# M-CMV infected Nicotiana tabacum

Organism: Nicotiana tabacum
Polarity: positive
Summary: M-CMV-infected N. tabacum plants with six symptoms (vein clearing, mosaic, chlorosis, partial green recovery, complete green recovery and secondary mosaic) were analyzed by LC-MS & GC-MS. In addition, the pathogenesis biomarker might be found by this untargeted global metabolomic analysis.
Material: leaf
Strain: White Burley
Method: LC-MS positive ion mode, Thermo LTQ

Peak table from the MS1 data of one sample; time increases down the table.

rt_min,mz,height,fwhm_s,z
0.63,709.9,1.6e4,5,-
0.63,830.6,1.5e4,4,-
0.63,358.9,7.2e4,2,-
0.63,164.1,6.6e4,2,-
0.63,442.8,5.9e4,2,-
0.63,426.8,5.7e4,1,-
0.63,796.5,5.6e4,2,-
0.63,610.7,5.4e4,2,-
0.63,630.7,4.7e4,3,1
0.63,528.8,4.5e4,2,-
0.63,714.6,4.3e4,2,-
0.63,594.7,4.3e4,2,-
0.63,343.0,4.2e4,2,-
0.63,778.6,4.2e4,2,1
0.63,678.7,4.1e4,2,-
0.63,462.8,4.0e4,2,-
0.63,694.7,4.0e4,2,-
0.63,798.6,3.6e4,4,-
0.63,880.7,3.4e4,2,-
0.63,585.2,3.4e4,2,-
0.63,512.8,3.3e4,8,-
0.63,634.9,2.9e4,5,-
0.63,620.9,2.5e4,3,-
0.63,361.0,2.4e4,3,-
0.63,680.7,2.4e4,4,-
0.63,840.9,2.4e4,3,1
0.63,670.7,2.1e4,2,-
0.63,99.0,2.1e4,5,-
0.63,871.6,2.0e4,4,-
0.63,964.5,2.0e4,2,-
0.63,700.3,2.0e4,4,-
0.63,877.6,1.8e4,4,-
0.63,754.3,1.8e4,6,-
0.63,956.5,1.7e4,3,-
0.63,943.8,1.6e4,3,-
0.63,838.0,1.6e4,2,-
0.63,865.9,1.6e4,2,-
0.63,737.6,1.5e4,4,-
0.63,987.2,1.5e4,5,-
0.63,792.6,1.4e4,2,-
